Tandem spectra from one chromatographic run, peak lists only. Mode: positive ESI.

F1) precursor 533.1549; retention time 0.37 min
m_z = np.array([170.0315, 182.0341, 191.0381, 200.0425, 219.0189, 227.0466, 242.0559, 251.0630, 254.0570, 261.0286, 263.0599, 272.0643, 273.0661, 279.0395, 280.0421, 281.0698, 293.0708, 321.0507, 323.0823, 332.0897, 344.0870, 345.0489, 353.0905, 362.0967, 363.0595, 363.0960, 364.0917, 381.0719])
RelativeIntensity = np.array([4, 19, 33, 23, 4, 2, 5, 3, 5, 10, 32, 47, 3, 7, 3, 28, 2, 15, 6, 5, 8, 2, 46, 100, 5, 11, 2, 5])

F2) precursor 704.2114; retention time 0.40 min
m_z = np.array([145.0500, 163.0603, 272.0651, 281.0696, 325.1140, 353.0924, 362.0963, 363.0989, 365.1059, 366.1082])
RelativeIntensity = np.array([3, 12, 2, 2, 4, 5, 30, 3, 100, 6])

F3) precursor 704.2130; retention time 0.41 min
m_z = np.array([145.0501, 163.0603, 272.0653, 281.0698, 325.1131, 353.0919, 362.0961, 363.0990, 365.1054, 366.1094])
RelativeIntensity = np.array([4, 12, 3, 2, 4, 5, 30, 2, 100, 7])

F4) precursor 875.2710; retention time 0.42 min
m_z = np.array([353.0921, 362.0964, 363.0990, 533.1559, 533.6544])
RelativeIntensity = np.array([3, 100, 9, 12, 7])

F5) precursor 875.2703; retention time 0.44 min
m_z = np.array([353.0912, 362.0975, 363.0985, 533.1562, 533.6533])
RelativeIntensity = np.array([4, 100, 9, 11, 4])

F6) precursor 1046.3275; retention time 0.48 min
m_z = np.array([163.0603, 325.1132, 343.1237, 362.0961, 363.1023, 365.1066, 533.1559, 533.6575, 534.1594, 534.6639, 535.1500, 704.2146])
RelativeIntensity = np.array([4, 7, 6, 100, 9, 19, 38, 13, 6, 3, 2, 3])

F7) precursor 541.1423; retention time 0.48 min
m_z = np.array([145.0501, 174.9720, 177.0067, 198.9688, 199.0264, 204.9784, 210.9662, 216.9799, 252.9993, 271.0489, 277.0010, 278.0049, 279.0011, 279.0427, 280.0166, 280.0541, 288.9996, 295.0158, 301.0026, 319.0111, 337.0235, 349.0257, 352.0854, 361.0688, 365.1011, 379.0317, 397.0406, 457.0652])
RelativeIntensity = np.array([8, 10, 7, 13, 10, 11, 9, 10, 7, 11, 100, 7, 15, 7, 6, 7, 9, 8, 7, 9, 34, 15, 7, 8, 21, 40, 45, 8])

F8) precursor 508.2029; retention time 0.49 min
m_z = np.array([91.0401, 103.0570, 120.0806, 121.0854, 131.0488, 145.0502, 149.0583, 166.0864, 167.0924, 185.0146, 365.1051])
RelativeIntensity = np.array([5, 3, 100, 3, 4, 5, 11, 89, 5, 2, 16])

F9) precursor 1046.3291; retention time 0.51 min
m_z = np.array([163.0603, 325.1129, 343.1240, 362.0970, 363.0993, 364.1008, 365.1077, 533.1566, 533.6533, 534.1556, 535.1514])
RelativeIntensity = np.array([4, 3, 6, 100, 9, 3, 14, 35, 16, 4, 3])

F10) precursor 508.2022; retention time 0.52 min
m_z = np.array([80.0518, 103.0537, 120.0807, 120.1160, 120.1380, 121.0854, 127.0391, 145.0489, 149.0582, 163.0620, 166.0867, 166.1372, 167.0884, 186.0732, 200.1143, 204.0868, 257.0630, 264.0665, 305.0819, 365.1072])
RelativeIntensity = np.array([2, 3, 100, 2, 3, 5, 3, 3, 4, 8, 75, 2, 16, 3, 3, 6, 2, 2, 3, 24])

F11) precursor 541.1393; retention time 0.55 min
m_z = np.array([85.0252, 85.0420, 138.0577, 145.0494, 163.0623, 186.9712, 198.9718, 210.9709, 228.9902, 234.9905, 236.0107, 258.9927, 261.0289, 271.0525, 275.0101, 276.9978, 278.0044, 279.0047, 280.0492, 288.9966, 289.0512, 295.0075, 319.0124, 337.0218, 370.0828, 379.0316, 381.0308, 397.0417])
RelativeIntensity = np.array([9, 8, 13, 9, 11, 10, 22, 8, 8, 11, 8, 16, 7, 13, 10, 100, 26, 14, 7, 17, 10, 13, 15, 47, 12, 37, 9, 52])

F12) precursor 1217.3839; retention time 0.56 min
m_z = np.array([163.0634, 204.0877, 325.1177, 343.1261, 360.1446, 362.0974, 363.0994, 364.0979, 365.1064, 366.1347, 381.0860, 387.0876, 533.1520, 533.2231, 533.6559, 534.1544, 534.6623, 535.1556, 552.1547, 704.2130, 704.7144, 707.2304, 708.2645, 876.2924, 877.2994])
RelativeIntensity = np.array([3, 8, 6, 8, 4, 88, 10, 5, 15, 8, 2, 3, 100, 2, 37, 7, 6, 4, 2, 8, 4, 2, 2, 5, 2])

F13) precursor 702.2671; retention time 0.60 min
m_z = np.array([127.0370, 145.0493, 163.0599, 164.0676, 200.0467, 263.0583, 272.0647, 281.0703, 325.1131, 343.1227, 344.0856, 353.0930, 362.0961, 363.0986, 365.1039])
RelativeIntensity = np.array([3, 23, 52, 3, 2, 3, 10, 12, 17, 6, 3, 15, 100, 10, 17])

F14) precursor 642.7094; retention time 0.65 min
m_z = np.array([182.0520, 191.0370, 200.0421, 219.0211, 231.0089, 243.0702, 251.0625, 272.0651, 276.0846, 279.0397, 292.0859, 321.0480, 323.0829, 331.2601, 334.0623, 344.0930, 353.0926, 354.1020, 362.0973, 363.0991, 364.0880, 365.1022, 426.1361, 472.1544, 556.1895])
RelativeIntensity = np.array([6, 16, 5, 4, 4, 4, 13, 6, 4, 7, 4, 7, 5, 4, 6, 9, 18, 5, 100, 9, 10, 15, 4, 5, 6])

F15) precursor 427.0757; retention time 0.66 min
m_z = np.array([140.9879, 155.0370, 158.0234, 159.0027, 161.0208, 165.0167, 172.0024, 177.0016, 182.0374, 186.0002, 186.0735, 189.0100, 195.0142, 201.0043, 203.0225, 203.9530, 207.0150, 213.0182, 219.0198, 225.0050, 237.0266, 261.0273, 263.0615, 279.0380, 280.0420, 281.0427, 321.0569, 364.0955])
RelativeIntensity = np.array([6, 9, 8, 6, 8, 7, 11, 14, 6, 9, 8, 10, 8, 7, 11, 6, 10, 6, 10, 7, 10, 80, 8, 100, 11, 6, 18, 6])

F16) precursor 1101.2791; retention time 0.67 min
m_z = np.array([321.0513, 362.0967, 365.1092, 417.0459, 419.0462, 420.0359, 435.0549, 437.0534, 441.0884, 483.1039, 484.1109, 511.0760, 534.6055, 543.1420, 553.0957, 568.5983, 603.1445, 604.1449, 605.1499, 663.1702, 664.1918, 723.1897, 725.2040, 759.1617, 760.1738, 760.2252, 761.1601, 965.0979])
RelativeIntensity = np.array([5, 5, 15, 25, 7, 5, 28, 8, 6, 26, 6, 4, 4, 6, 4, 5, 100, 19, 6, 9, 6, 33, 8, 67, 8, 6, 22, 4])

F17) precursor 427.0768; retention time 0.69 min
m_z = np.array([98.9736, 140.9854, 143.0034, 160.0167, 161.0116, 170.9939, 177.0098, 179.0338, 182.0297, 185.0124, 195.0153, 201.0044, 207.0121, 213.0080, 219.0143, 231.0206, 237.0278, 255.0368, 261.0298, 267.9654, 269.0252, 279.0395, 280.0452, 281.0406, 297.0485, 321.0559, 353.0988, 362.1057])
RelativeIntensity = np.array([5, 8, 4, 5, 7, 16, 9, 6, 11, 18, 5, 27, 5, 17, 15, 5, 22, 8, 63, 4, 6, 100, 6, 5, 12, 5, 6, 5])

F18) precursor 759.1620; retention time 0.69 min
m_z = np.array([213.0070, 261.0319, 262.0320, 279.0376, 281.0224, 321.0504, 362.1107, 381.0651, 393.0729, 417.0508, 418.0471, 419.0466, 425.0636, 435.0563, 436.0594, 437.0613, 453.5518, 459.5494, 483.0997, 484.1050, 484.1628, 487.0863, 543.1226, 603.1441, 604.1491, 605.1467, 679.0971, 723.1851])
RelativeIntensity = np.array([5, 30, 5, 61, 4, 39, 6, 9, 17, 35, 9, 9, 6, 50, 4, 12, 6, 6, 100, 18, 6, 7, 11, 40, 12, 5, 5, 8])

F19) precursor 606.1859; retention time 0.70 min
m_z = np.array([143.0085, 191.0381, 200.0411, 261.0331, 263.0668, 264.0707, 269.0079, 272.0634, 278.0252, 280.0551, 280.9610, 281.0686, 293.0701, 323.0824, 332.0811, 340.1209, 344.0936, 353.0834, 362.0955, 365.0968, 378.1068, 381.0766, 396.9875, 403.9055, 435.1316, 469.0634, 542.9706, 548.9985])
RelativeIntensity = np.array([7, 6, 11, 26, 7, 17, 11, 18, 5, 8, 6, 6, 7, 6, 6, 6, 6, 12, 100, 10, 7, 6, 6, 6, 17, 7, 6, 6])

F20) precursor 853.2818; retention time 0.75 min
m_z = np.array([126.0635, 127.0546, 138.0539, 204.0864, 247.0422, 277.9983, 279.0407, 321.0629, 340.0272, 351.0672, 355.0007, 362.0966, 365.1089, 366.1379, 394.0540, 395.0810, 396.0096, 399.0434, 457.0278, 483.1040, 490.3060, 511.1603, 512.1706, 513.1644, 567.1241, 699.9711, 746.0998, 801.2642])
RelativeIntensity = np.array([4, 7, 8, 32, 5, 4, 6, 4, 5, 6, 4, 6, 35, 10, 5, 5, 5, 6, 5, 5, 6, 100, 35, 4, 4, 4, 4, 5])

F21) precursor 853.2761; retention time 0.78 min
m_z = np.array([144.0641, 168.0620, 186.0781, 187.1656, 204.0895, 233.0840, 348.0120, 365.1055, 366.1334, 367.1388, 387.0744, 393.0000, 435.1101, 436.0063, 458.2903, 483.1009, 508.1622, 509.2107, 511.1626, 511.6088, 512.1682, 513.1782, 536.9112, 600.5728, 611.0952, 622.1089, 648.1572, 739.1214])
RelativeIntensity = np.array([8, 12, 12, 7, 12, 6, 6, 16, 21, 12, 8, 6, 8, 9, 9, 11, 16, 7, 100, 8, 13, 13, 6, 7, 6, 6, 6, 6])

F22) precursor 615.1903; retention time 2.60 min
m_z = np.array([240.0499, 279.1015, 301.0729, 321.2248, 337.1038, 338.1079, 353.0601, 354.8886, 361.9313, 379.0439, 432.0439, 442.4619, 463.0198, 475.1369, 486.9201, 556.5210, 572.8755])
RelativeIntensity = np.array([5, 12, 18, 5, 100, 10, 5, 6, 5, 5, 5, 5, 5, 6, 5, 5, 5])

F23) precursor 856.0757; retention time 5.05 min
m_z = np.array([115.0882, 183.1474, 198.1237, 211.1443, 212.1387, 217.1340, 226.1174, 226.1566, 233.1278, 245.1318, 252.1122, 295.1863, 323.1709, 325.2281, 326.1797, 354.1737, 388.1713, 421.2745, 436.2613, 507.2248, 511.2841, 631.3665, 632.3781, 640.3829, 640.8906, 641.3833, 648.4422, 753.4528])
RelativeIntensity = np.array([22, 70, 23, 27, 15, 15, 100, 22, 20, 16, 15, 16, 16, 15, 18, 28, 14, 14, 16, 17, 21, 14, 17, 24, 17, 21, 16, 15])

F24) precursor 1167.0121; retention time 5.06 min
m_z = np.array([169.1331, 183.1499, 198.1245, 211.1467, 226.1195, 226.1519, 257.1236, 309.1555, 311.1743, 323.1730, 327.1643, 422.2413, 436.2530, 440.2491, 448.2365, 452.2840, 470.2383, 511.2920, 598.3081, 624.3644, 640.8854, 784.9525, 862.4946, 946.5475, 983.7998, 1059.6211, 1060.6313, 1143.6451])
RelativeIntensity = np.array([20, 62, 19, 25, 100, 37, 22, 27, 18, 38, 29, 25, 48, 29, 25, 19, 23, 28, 23, 24, 24, 22, 23, 24, 18, 44, 23, 30])

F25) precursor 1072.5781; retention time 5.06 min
m_z = np.array([110.0716, 183.1492, 197.1292, 198.1263, 211.1446, 226.1194, 226.1554, 309.1585, 323.1707, 327.1671, 339.2033, 354.1747, 436.2570, 440.2495, 452.2835, 453.2470, 470.2436, 511.2839, 598.3023, 624.3704, 625.3667, 640.3785, 697.3766, 784.9520, 862.4777, 889.5137, 905.5010, 946.5318])
RelativeIntensity = np.array([37, 69, 27, 33, 73, 100, 36, 31, 50, 30, 23, 24, 68, 23, 22, 24, 23, 27, 44, 41, 26, 43, 28, 23, 23, 22, 27, 28])

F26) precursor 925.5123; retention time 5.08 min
m_z = np.array([110.0715, 185.0902, 197.1286, 198.1236, 212.1509, 217.1315, 226.1191, 261.1229, 268.1254, 309.1553, 323.1768, 325.1902, 354.1746, 388.1698, 436.2450, 453.2406, 507.2312, 508.2271, 511.2888, 570.3124, 604.3320, 624.3710, 631.8765, 640.3700, 725.4540, 753.4468, 770.4708, 922.0056])
RelativeIntensity = np.array([23, 13, 16, 13, 15, 16, 100, 18, 14, 18, 13, 16, 15, 12, 14, 17, 20, 15, 20, 12, 15, 14, 16, 24, 15, 13, 13, 13])

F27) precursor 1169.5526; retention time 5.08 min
m_z = np.array([169.1333, 183.1485, 211.1450, 226.1170, 226.1575, 257.1228, 309.1549, 323.1729, 327.1664, 339.2018, 354.1735, 388.1668, 436.2491, 470.2461, 507.2205, 511.2830, 512.2906, 533.3095, 598.2975, 624.3704, 640.3762, 697.3676, 862.4739, 890.0204, 893.4857, 905.4830, 1059.6219, 1143.6663])
RelativeIntensity = np.array([24, 42, 56, 100, 23, 29, 21, 36, 31, 18, 23, 20, 41, 24, 18, 28, 20, 19, 30, 25, 32, 18, 22, 20, 17, 19, 22, 18])

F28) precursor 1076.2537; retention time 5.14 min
m_z = np.array([183.1494, 198.1221, 211.1443, 226.1190, 257.1213, 286.1440, 323.1739, 325.1836, 327.1656, 354.1791, 408.2566, 415.2609, 436.2604, 452.2831, 511.2825, 533.3294, 583.3189, 598.3046, 624.3638, 640.3817, 640.8801, 666.3665, 754.4337, 770.4781, 861.5078, 902.9984, 955.7928, 1059.6223])
RelativeIntensity = np.array([37, 18, 52, 100, 20, 16, 34, 19, 15, 30, 24, 16, 22, 14, 21, 15, 15, 15, 23, 27, 15, 16, 14, 19, 16, 14, 18, 28])

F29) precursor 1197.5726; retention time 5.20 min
m_z = np.array([183.1489, 185.0915, 198.1240, 211.1460, 226.1200, 268.1310, 286.1418, 309.1571, 323.1724, 339.1945, 354.1747, 371.2264, 381.2136, 399.2231, 426.2397, 436.2568, 452.2835, 453.2463, 470.2383, 473.7737, 511.3002, 572.3269, 598.2947, 624.3803, 1059.6133, 1060.6335, 1143.6350, 1144.6698])
RelativeIntensity = np.array([53, 31, 18, 46, 100, 38, 34, 17, 18, 24, 16, 36, 34, 40, 16, 45, 24, 18, 20, 16, 17, 22, 25, 19, 24, 19, 18, 18])

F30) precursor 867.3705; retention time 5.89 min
m_z = np.array([202.9125, 351.0737, 385.0651, 414.2011, 438.1968, 453.1671, 453.2489, 453.4433, 454.1703, 455.1710, 456.1674, 471.1786, 476.4952, 489.1754, 596.0335, 629.2896, 644.0562, 671.0685, 676.5979, 688.9793, 689.0596, 709.0797, 715.9523, 741.7039, 756.5488])
RelativeIntensity = np.array([3, 4, 5, 4, 3, 100, 4, 4, 18, 11, 4, 3, 4, 3, 3, 3, 3, 3, 3, 3, 4, 3, 3, 3, 3])

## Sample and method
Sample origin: Homo sapiens
Acquired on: maXis
Clinical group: healthy
Method: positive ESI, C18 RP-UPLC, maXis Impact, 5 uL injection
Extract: methanol-water (4:1)
Material: breast milk
Keywords: breast milk, GNPS, SEED CMI
